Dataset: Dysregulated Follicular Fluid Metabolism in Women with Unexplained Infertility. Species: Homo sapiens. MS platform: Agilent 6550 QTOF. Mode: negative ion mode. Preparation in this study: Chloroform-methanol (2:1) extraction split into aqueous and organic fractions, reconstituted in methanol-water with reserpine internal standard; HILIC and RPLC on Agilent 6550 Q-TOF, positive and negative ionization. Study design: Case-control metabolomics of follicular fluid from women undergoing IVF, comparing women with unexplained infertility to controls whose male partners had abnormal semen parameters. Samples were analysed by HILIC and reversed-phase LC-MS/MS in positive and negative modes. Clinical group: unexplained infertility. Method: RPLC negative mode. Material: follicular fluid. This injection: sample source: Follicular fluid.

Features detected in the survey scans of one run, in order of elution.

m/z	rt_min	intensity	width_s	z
729.007	16.70	5.7e3	248	-
643.004	16.70	5.7e3	251	-
603.002	16.70	5.7e3	266	-
623.001	16.70	5.7e3	251	-
256.990	16.70	5.7e3	144	-
571.001	16.70	5.7e3	261	-
617.002	16.70	5.6e3	251	-
661.005	16.70	5.6e3	258	-
575.001	16.70	5.6e3	261	-
627.004	16.70	5.6e3	256	-
607.002	16.70	5.6e3	272	-
765.009	16.70	5.6e3	237	-
639.003	16.70	5.6e3	258	-
657.004	16.70	5.6e3	263	-
174.952	16.70	5.5e3	72	-
613.003	16.70	5.5e3	258	-
641.003	16.70	5.5e3	256	-
747.009	16.70	5.5e3	237	-
681.004	16.70	5.4e3	258	-
711.007	16.70	5.4e3	237	-
589.002	16.70	5.4e3	266	-
140.992	16.70	5.3e3	256	-
559.000	16.70	5.3e3	271	-
829.011	16.70	5.3e3	130	-
693.007	16.70	5.3e3	252	-
685.007	16.70	5.3e3	263	-
769.008	16.70	5.2e3	248	-
653.004	16.70	5.2e3	258	-
673.005	16.70	5.2e3	252	-
811.011	16.70	5.2e3	157	-
593.002	16.70	5.2e3	256	-
715.007	16.70	5.2e3	241	-
759.010	16.70	5.2e3	248	-
635.004	16.70	5.2e3	258	-
713.007	16.70	5.1e3	258	-
625.003	16.70	5.1e3	266	-
611.004	16.70	5.1e3	261	-
677.006	16.70	5.1e3	263	-
232.998	16.70	5.1e3	256	-
827.011	16.70	5.1e3	248	-
663.005	16.70	5.1e3	251	-
727.008	16.70	5.1e3	248	-
761.009	16.70	5.1e3	258	-
675.005	16.70	5.0e3	258	-
737.007	16.70	5.0e3	252	-
234.993	16.70	5.0e3	118	-
621.003	16.70	5.0e3	269	-
208.999	16.70	5.0e3	155	-
649.004	16.70	5.0e3	263	-
709.008	16.70	5.0e3	263	-
783.010	16.70	5.0e3	252	-
861.013	16.70	4.9e3	204	-
671.005	16.70	4.9e3	273	-
745.008	16.70	4.9e3	263	-
763.009	16.70	4.9e3	248	-
735.008	16.70	4.9e3	263	2
865.013	16.70	4.9e3	239	-
777.010	16.70	4.9e3	258	-
721.007	16.70	4.9e3	263	-
707.007	16.70	4.8e3	266	-
741.008	16.70	4.8e3	258	-
705.006	16.70	4.8e3	258	-
731.007	16.70	4.8e3	256	-
858.662	16.70	4.8e3	107	-
717.006	16.70	4.8e3	269	-
823.012	16.70	4.8e3	254	-
699.005	16.70	4.7e3	269	-
791.010	16.70	4.7e3	259	-
797.011	16.70	4.7e3	263	-
843.012	16.70	4.7e3	224	-
691.008	16.70	4.7e3	273	-
815.012	16.70	4.7e3	259	-
821.013	16.70	4.7e3	263	-
775.009	16.70	4.7e3	254	-
789.010	16.70	4.7e3	259	-
799.012	16.70	4.7e3	258	-
833.011	16.70	4.6e3	252	-
809.011	16.70	4.6e3	259	-
667.006	16.70	4.6e3	269	-
897.015	16.70	4.5e3	244	-
837.012	16.70	4.5e3	254	-
689.006	16.70	4.5e3	269	-
795.009	16.70	4.5e3	259	-
911.015	16.70	4.4e3	248	-
851.012	16.70	4.4e3	248	-
757.009	16.70	4.4e3	273	-
753.009	16.70	4.4e3	265	-
725.008	16.70	4.4e3	263	-
723.008	16.70	4.4e3	269	-
749.008	16.70	4.4e3	269	-
845.012	16.70	4.4e3	259	-
879.014	16.70	4.4e3	248	-
767.010	16.70	4.4e3	269	-
873.014	16.70	4.3e3	244	-
863.013	16.70	4.3e3	254	-
909.013	16.70	4.3e3	57	-
869.013	16.70	4.3e3	244	-
857.509	16.70	4.3e3	18	-
785.011	16.70	4.2e3	258	-
871.014	16.70	4.2e3	259	-
206.995	16.70	4.2e3	37	-
875.013	16.70	4.2e3	248	-
883.015	16.70	4.2e3	248	-
805.010	16.70	4.2e3	254	-
849.012	16.70	4.1e3	265	-
803.011	16.70	4.1e3	263	-
907.014	16.70	4.1e3	239	-
889.014	16.70	4.1e3	265	-
867.014	16.70	4.0e3	286	-
877.013	16.70	4.0e3	265	-
817.011	16.70	4.0e3	259	-
703.007	16.70	4.0e3	269	-
831.010	16.70	4.0e3	269	-
921.016	16.70	3.9e3	229	-
947.016	16.70	3.9e3	142	-
174.995	16.70	3.9e3	28	-
152.994	16.70	3.8e3	256	-
895.014	16.70	3.8e3	259	-
905.015	16.70	3.8e3	254	-
929.014	16.70	3.7e3	78	-
915.015	16.70	3.6e3	142	-
903.015	16.70	3.5e3	280	-
913.015	16.70	3.5e3	244	-
212.993	16.77	6.4e3	38	-
182.985	16.77	6.0e3	222	-
222.993	16.77	5.8e3	144	-
128.993	16.77	5.8e3	191	-
765.554	16.77	5.8e3	149	-
158.984	16.77	5.3e3	32	-
238.991	16.77	5.3e3	133	-
249.148	16.77	5.1e3	17	-
207.001	16.77	5.0e3	75	-
206.985	16.77	4.9e3	75	-
309.166	16.77	4.8e3	22	-
144.989	16.77	4.8e3	38	-
793.585	16.77	4.8e3	54	-
176.994	16.77	4.7e3	247	-
855.647	16.77	3.9e3	113	-
164.994	16.77	3.5e3	275	-
829.632	16.77	3.4e3	17	-
767.540	16.77	3.4e3	277	-
132.988	16.77	3.4e3	256	-
687.535	16.84	6.3e3	48	-
200.801	16.84	6.0e3	58	-
157.859	16.84	5.4e3	37	-
203.795	16.84	5.3e3	36	-
117.925	16.84	4.4e3	22	-
763.542	16.84	3.5e3	33	-
205.835	16.90	5.3e3	107	-
207.832	16.90	5.0e3	46	-
233.861	16.90	4.0e3	125	-
122.891	16.90	3.0e3	42	-
170.866	16.90	2.6e3	21	-
159.004	16.90	2.5e3	21	-
141.865	16.98	6.5e3	62	-
177.841	16.98	5.9e3	58	-
164.923	16.98	5.9e3	79	-
616.283	16.98	5.7e3	18	-
179.838	16.98	5.5e3	57	-
590.336	16.98	5.4e3	18	-
612.253	16.98	5.3e3	21	1
598.281	16.98	5.0e3	18	-
612.323	16.98	5.0e3	18	-
552.300	16.98	4.0e3	18	-
189.865	16.98	3.8e3	25	-
143.862	16.98	3.7e3	29	-
608.310	16.98	3.0e3	14	-
283.259	16.98	2.9e3	21	-
618.284	16.98	2.9e3	18	-
648.207	16.98	2.8e3	18	-
478.286	16.98	2.7e3	21	-
538.304	16.98	2.4e3	14	-
646.209	16.98	2.3e3	18	-
452.272	16.98	2.2e3	18	-
636.252	16.98	2.0e3	14	-
125.870	16.98	2.0e3	47	-
279.228	16.98	2.0e3	21	-
502.265	16.98	1.9e3	18	-
640.196	16.98	1.9e3	18	-
638.256	16.98	1.4e3	14	-
118.027	16.98	1.4e3	38	-
265.846	17.05	3.3e3	42	-
166.921	17.05	2.5e3	64	-
134.863	17.05	2.2e3	47	-
132.865	17.05	1.9e3	42	-
168.831	17.05	1.2e3	42	-
162.016	17.05	1.0e3	33	-
211.868	17.13	5.7e2	20	-
154.924	17.20	1.9e3	56	-
178.831	17.20	7.9e2	21	-
264.778	17.20	7.5e2	20	-
175.840	17.20	5.0e2	18	-
299.823	17.26	1.2e3	36	-
118.897	17.26	5.1e2	12	-
136.860	17.29	7.8e2	44	-
208.981	17.29	6.7e2	17	-
112.919	17.29	5.5e2	11	-
352.984	17.29	3.3e2	14	-
210.996	17.30	6.9e2	22	-
193.989	17.30	5.9e2	13	-
118.991	17.30	3.9e2	8	-
263.847	17.32	3.8e3	43	-
301.820	17.32	1.2e3	34	-
156.921	17.32	1.0e3	15	-
212.953	17.32	7.5e2	15	-
266.794	17.32	6.6e2	21	-
198.995	17.32	5.5e2	22	-
184.998	17.32	4.9e2	14	-
145.003	17.32	4.4e2	7	-
169.831	17.32	3.8e2	19	-
196.981	17.34	2.8e3	24	-
148.980	17.34	1.9e3	17	-
244.968	17.34	8.9e2	23	-
268.796	17.34	7.8e2	21	-
171.017	17.34	5.5e2	12	-
272.963	17.34	5.4e2	16	-
229.004	17.34	5.0e2	15	-
237.994	17.34	4.9e2	12	-
146.021	17.34	3.3e2	17	-
191.814	17.34	2.7e2	12	-
150.977	17.39	4.6e3	17	-
140.949	17.39	4.5e3	21	-
122.981	17.39	1.9e3	17	-
166.946	17.39	1.3e3	15	-
165.992	17.39	1.1e3	13	-
136.910	17.39	8.6e2	30	-
212.950	17.39	8.4e2	14	-
222.981	17.39	8.0e2	16	-
256.762	17.39	7.5e2	33	-
147.983	17.39	6.6e2	11	-
121.985	17.39	5.4e2	15	-
191.990	17.39	5.4e2	15	-
175.979	17.39	3.7e2	17	-
170.941	17.40	5.1e3	33	-
132.918	17.40	3.7e3	31	-
186.951	17.40	1.8e3	20	-
264.850	17.40	1.4e3	36	-
262.852	17.40	1.4e3	37	-
124.978	17.40	1.2e3	19	-
149.980	17.40	1.1e3	17	-
152.880	17.40	1.1e3	61	-
186.911	17.40	9.3e2	24	-
188.949	17.40	9.1e2	13	-
106.988	17.40	7.0e2	17	-
303.819	17.40	6.3e2	20	-
322.944	17.40	5.5e2	12	-
100.953	17.40	4.6e2	16	-
137.955	17.40	4.2e2	17	-
270.796	17.40	4.1e2	8	-
152.975	17.44	5.3e3	30	-
168.945	17.44	5.0e3	27	-
178.974	17.44	3.8e3	26	-
172.923	17.44	3.7e3	35	-
236.931	17.44	1.7e3	30	-
176.976	17.44	1.5e3	15	-
138.953	17.44	1.1e3	29	-
226.957	17.44	8.7e2	16	-
238.932	17.44	6.7e2	28	-
134.985	17.44	6.3e2	24	-
171.014	17.44	5.8e2	14	-
164.991	17.44	5.2e2	7	-
165.949	17.44	4.4e2	11	-
268.851	17.44	4.4e2	20	-
300.828	17.44	4.4e2	20	-
202.826	17.44	3.8e2	14	-
158.916	17.47	3.1e3	26	-
200.958	17.47	2.9e3	26	1
208.898	17.47	1.8e3	40	-
246.963	17.47	1.8e3	21	-
196.939	17.47	1.7e3	26	-
198.955	17.47	9.2e2	19	-
262.978	17.47	7.8e2	16	-
206.969	17.47	7.1e2	17	-
139.951	17.47	6.9e2	20	-
185.951	17.47	6.9e2	20	-
245.966	17.47	5.5e2	17	-
148.890	17.47	5.1e2	13	-
288.839	17.47	5.1e2	10	-
238.856	17.47	4.4e2	15	-
220.922	17.49	5.3e3	41	-
210.894	17.49	2.8e3	38	-
150.884	17.49	1.7e3	52	-
130.921	17.49	1.6e3	31	-
296.945	17.49	1.4e3	37	-
256.950	17.49	1.1e3	36	-
262.933	17.49	9.0e2	13	-
108.986	17.49	8.1e2	32	-
204.921	17.49	5.7e2	20	-
175.918	17.49	5.2e2	18	-
248.886	17.49	4.0e2	8	-
151.916	17.49	3.9e2	14	-
180.970	17.51	5.5e3	27	1
160.912	17.51	3.8e3	31	-
182.950	17.51	3.0e3	36	1
200.916	17.51	2.8e3	34	1
194.924	17.51	2.6e3	34	-
236.894	17.51	1.5e3	16	-
172.953	17.51	1.1e3	9	-
248.920	17.51	9.6e2	18	-
136.981	17.51	9.0e2	26	-
114.951	17.51	7.1e2	21	-
264.778	17.51	7.1e2	14	-
126.952	17.51	6.8e2	25	-
178.919	17.51	6.0e2	18	-
191.014	17.51	5.2e2	15	-
288.909	17.51	4.9e2	15	-
118.943	17.51	4.0e2	21	-
173.922	17.51	3.3e2	7	-
192.928	17.52	4.9e3	34	-
134.914	17.52	2.6e3	33	-
144.943	17.52	2.5e3	30	-
228.956	17.52	2.0e3	25	-
210.944	17.52	1.7e3	31	-
154.970	17.52	1.7e3	18	-
278.936	17.52	1.1e3	37	-
220.966	17.52	7.9e2	18	-
124.957	17.52	7.0e2	21	-
252.895	17.52	6.4e2	29	-
188.907	17.52	6.1e2	20	-
231.950	17.52	4.8e2	9	-
230.951	17.54	4.5e3	42	-
212.890	17.54	1.5e3	32	-
314.870	17.54	8.8e2	24	-
253.822	17.54	7.1e2	156	-
282.930	17.54	4.0e2	15	-
126.975	17.54	3.8e2	19	-
314.911	17.54	3.7e2	28	-
176.914	17.58	2.5e3	34	-
222.919	17.58	1.9e3	33	-
252.938	17.58	1.5e3	44	-
272.901	17.58	1.3e3	10	-
198.948	17.58	9.2e2	11	-
266.798	17.58	7.0e2	19	-
298.899	17.58	6.2e2	34	-
146.021	17.58	4.1e2	12	-
295.948	17.58	3.9e2	29	-
125.021	17.58	3.5e2	7	-
158.948	17.59	2.5e3	36	-
246.921	17.59	2.4e3	30	-
204.953	17.59	1.1e3	28	-
238.890	17.59	9.5e2	31	-
258.814	17.59	7.6e2	73	-
271.905	17.59	5.8e2	24	-
278.880	17.59	5.5e2	18	-
148.946	17.59	5.2e2	19	-
167.831	17.59	4.5e2	23	-
292.899	17.59	4.0e2	10	-
281.933	17.59	3.9e2	13	-
130.963	17.59	2.4e2	9	-
154.956	17.61	3.1e3	33	-
218.926	17.61	3.0e3	37	-
296.903	17.61	1.5e3	22	-
256.817	17.61	8.7e2	38	-
288.870	17.61	5.8e2	16	-
312.874	17.64	9.0e2	20	-
310.907	17.64	4.5e2	6	-
146.985	17.64	4.4e2	9	-
190.929	17.64	4.0e2	8	-
226.987	17.64	3.5e2	11	-
270.904	17.66	3.4e3	136	-
272.900	17.66	1.5e3	110	-
170.985	17.66	1.2e3	23	-
214.921	17.66	9.5e2	45	-
268.849	17.66	5.3e2	11	-
151.916	17.66	4.6e2	13	-
212.856	17.66	4.5e2	18	-
210.837	17.66	4.1e2	58	-
252.987	17.66	4.1e2	16	-
280.932	17.68	2.3e3	45	-
192.884	17.68	1.1e3	42	-
306.932	17.68	8.1e2	37	-
276.877	17.68	6.2e2	26	-
215.864	17.68	4.9e2	16	-
232.932	17.69	1.8e3	23	-
236.892	17.69	1.1e3	4	-
253.820	17.69	5.6e2	8	-
126.900	17.69	4.9e2	46	-
183.877	17.69	2.8e2	4	-
286.874	17.71	7.3e2	38	-
229.870	17.71	7.0e2	25	-
234.928	17.73	4.6e3	135	-
190.887	17.73	1.0e3	33	-
260.926	17.73	9.2e2	6	-
208.842	17.73	6.7e2	13	-
315.828	17.73	5.5e2	115	-
262.894	17.73	4.6e2	8	-
212.992	17.73	3.9e2	17	-
388.874	17.73	3.8e2	14	-
173.838	17.73	3.7e2	12	-
317.823	17.73	3.4e2	10	-
268.909	17.74	1.3e3	40	-
250.895	17.74	1.1e3	31	-
278.884	17.74	5.4e2	13	-
198.951	17.78	1.4e3	9	-
260.781	17.78	7.0e2	52	-
372.927	17.78	4.6e2	39	-
254.765	17.78	4.3e2	15	-
231.951	17.78	3.8e2	9	-
235.928	17.80	9.1e2	28	-
181.894	17.80	5.8e2	39	-
